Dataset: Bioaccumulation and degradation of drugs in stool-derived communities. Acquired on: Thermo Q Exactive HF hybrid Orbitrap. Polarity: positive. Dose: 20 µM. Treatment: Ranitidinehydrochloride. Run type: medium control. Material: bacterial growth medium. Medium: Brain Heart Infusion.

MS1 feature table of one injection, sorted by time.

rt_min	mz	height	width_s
2.87	669.3574	4.5e5	2
2.87	103.1233	4.4e5	2
2.87	332.1458	3.4e5	5
2.87	356.1930	4.7e6	3
2.87	405.1982	3.9e6	2
2.87	416.2141	2.7e6	2
2.87	600.2987	2.3e6	2
2.87	418.2661	1.9e6	3
2.87	724.3149	1.5e6	2
2.87	198.0874	1.1e6	3
2.87	267.1011	1.0e6	2
2.87	559.2721	9.0e5	2
2.87	174.1601	8.2e5	3
2.87	465.2016	7.7e5	2
2.87	300.1666	7.2e5	3
2.87	352.7267	7.1e5	2
2.87	381.2133	7.0e5	3
2.87	626.3871	6.6e5	2
2.87	409.2443	5.4e5	6
2.87	436.7711	3.8e5	2
2.88	369.2499	4.7e6	2
2.88	414.2713	3.8e6	2
2.88	661.3312	3.6e6	2
2.88	373.2448	3.4e6	3
2.88	185.1285	3.2e6	3
2.88	375.2354	3.0e6	3
2.88	443.7429	3.0e6	3
2.88	294.1673	2.7e6	2
2.88	400.2555	2.2e6	2
2.88	187.1260	1.9e6	2
2.88	416.2618	1.6e6	5
2.88	398.2037	1.5e6	2
2.88	435.2082	1.4e6	2
2.88	111.5591	1.3e6	2
2.88	384.1877	1.0e6	4
2.88	147.5873	1.0e6	2
2.88	589.2828	9.7e5	3
2.88	111.5616	9.5e5	2
2.88	325.0431	8.7e5	2
2.88	250.1657	7.0e5	3
2.88	349.1906	6.5e5	2
2.88	414.2108	6.2e5	2
2.88	421.1929	5.7e5	3
2.88	422.7354	4.9e5	2
2.88	499.2990	4.6e5	3
2.88	278.6764	3.9e5	2
2.89	549.3035	3.6e6	2
2.89	179.1285	3.5e6	2
2.89	617.6512	1.2e6	4
2.89	489.2306	9.3e5	4
2.89	521.2768	8.9e5	2
2.89	460.2756	7.8e5	2
2.89	224.1395	5.9e5	3
2.89	61.5447	5.8e5	2
2.89	68.5461	5.4e5	2
2.89	229.1547	5.2e5	2
2.89	313.6973	5.1e5	2
2.89	68.5472	4.5e5	2
2.89	172.1206	4.4e5	4
2.89	318.2026	4.1e5	4
2.89	61.5457	4.1e5	3
2.89	247.1784	3.8e5	3
2.89	679.3527	3.8e6	2
2.89	331.2090	3.6e6	2
2.89	189.1347	3.2e6	2
2.89	180.0867	2.8e6	2
2.89	348.1404	2.4e6	2
2.89	360.6875	2.3e6	3
2.89	402.2462	2.3e6	3
2.89	275.1553	2.2e6	2
2.89	422.2504	1.9e6	3
2.89	345.1768	1.8e6	2
2.89	546.2402	1.4e6	2
2.89	472.2900	1.3e6	4
2.89	312.1672	1.3e6	2
2.89	425.7248	1.2e6	2
2.89	412.2188	1.1e6	2
2.89	225.1235	1.0e6	2
2.89	188.1395	9.5e5	2
2.89	802.4453	7.8e5	2
2.89	474.2677	7.1e5	4
2.89	386.2036	6.6e5	2
2.89	764.3642	6.3e5	2
2.89	363.2008	5.9e5	2
2.89	547.2907	5.9e5	2
2.89	370.1721	5.8e5	2
2.89	295.0961	5.4e5	2
2.89	612.3720	4.4e5	2
2.89	402.1982	4.2e5	6
2.90	205.0820	4.2e6	4
2.90	338.1824	3.8e6	2
2.90	328.1062	3.7e6	2
2.90	382.6861	3.0e6	2
2.90	163.0714	3.0e6	2
2.90	201.0871	1.9e6	2
2.90	374.2398	1.9e6	7
2.90	631.2759	1.8e6	2
2.90	413.7627	1.5e6	2
2.90	462.2196	1.3e6	2
2.90	388.2558	1.2e6	6
2.90	485.7720	1.1e6	2
2.90	489.2767	1.1e6	2
2.90	545.2561	1.0e6	2
2.90	504.2490	9.7e5	2
2.90	455.2254	9.6e5	4
2.90	187.0713	9.2e5	3
2.90	257.1610	8.0e5	2
2.90	522.2661	6.9e5	2
2.90	339.1402	6.7e5	2
2.90	406.1820	6.7e5	3
2.90	275.1353	6.3e5	3
2.90	323.1449	5.9e5	4
2.90	302.1350	5.9e5	2
2.90	581.8155	5.6e5	2
2.90	621.8180	5.4e5	2
2.90	240.0975	5.0e5	2
2.90	401.1782	4.8e5	2
2.90	543.8194	4.2e5	2
2.90	729.0294	3.8e5	2
2.90	444.2089	3.8e5	2
2.90	449.1877	3.8e5	5
2.90	377.1668	3.6e5	4
2.90	418.1930	3.6e5	6
2.90	132.0657	3.6e5	2
2.90	409.2079	3.5e5	2
2.90	437.2145	3.4e5	2
2.91	310.1763	4.0e6	2
2.91	178.0711	3.7e6	2
2.91	259.1401	3.3e6	4
2.91	646.6618	3.1e6	3
2.91	373.1719	3.0e6	2
2.91	204.0980	2.6e6	3
2.91	74.0241	2.4e6	2
2.91	405.7111	1.3e6	3
2.91	208.0818	1.1e6	2
2.91	304.6518	7.3e5	2
2.91	401.7263	6.4e5	2
2.91	523.2252	6.0e5	2
2.91	263.6349	5.2e5	2
2.91	886.4164	4.3e5	2
2.91	350.1559	4.3e5	2
2.91	306.6896	4.1e5	2
2.91	470.2491	3.9e5	2
2.91	413.2139	3.4e5	3
2.91	306.6767	3.4e5	2
2.91	235.0926	4.8e6	2
2.91	157.1085	4.4e6	2
2.91	324.0593	3.4e6	2
2.91	282.1185	3.1e6	2
2.91	220.0816	2.0e6	2
2.91	192.0867	1.8e6	2
2.91	274.1035	1.4e6	3
2.91	112.0508	1.3e6	2
2.91	561.2516	1.2e6	3
2.91	408.2095	1.1e6	2
2.91	283.1528	8.4e5	2
2.91	306.1297	8.2e5	4
2.91	191.0663	7.5e5	2
2.91	411.1615	7.3e5	2
2.91	222.0973	6.0e5	2
2.91	388.1828	5.9e5	2
2.91	546.2884	5.7e5	2
2.91	279.1187	5.3e5	2
2.91	334.1249	4.4e5	2
2.91	700.3266	4.0e5	3
2.91	633.3451	3.9e5	2
2.92	86.0968	4.5e6	6
2.92	253.1296	4.1e6	3
2.92	295.1137	3.8e6	2
2.92	303.2029	3.4e6	3
2.92	305.1455	3.4e6	2
2.92	262.1035	2.4e6	2
2.92	133.5843	2.1e6	2
2.92	161.1285	1.9e6	3
2.92	403.2302	1.7e6	8
2.92	231.0978	1.6e6	4
2.92	646.3233	1.5e6	3
2.92	238.0922	1.3e6	2
2.92	259.0927	1.2e6	2
2.92	309.1293	1.1e6	2
2.92	344.2002	9.6e5	2
2.92	253.0854	9.2e5	2
2.92	378.1508	8.3e5	2
2.92	432.2442	7.8e5	6
2.92	264.1191	7.8e5	2
2.92	389.2157	7.7e5	3
2.92	249.1452	7.6e5	3
2.92	292.1030	7.1e5	2
2.92	590.2985	7.0e5	2
2.92	353.1559	7.0e5	2
2.92	323.6653	6.8e5	2
2.92	265.1949	6.4e5	3
2.92	556.2985	5.7e5	4
2.92	392.1666	5.7e5	2
2.92	390.9207	5.3e5	2
2.92	317.1456	5.1e5	3
2.92	197.0922	5.1e5	2
2.92	172.1081	4.8e5	2
2.92	324.1841	4.8e5	2
2.92	171.1128	4.6e5	2
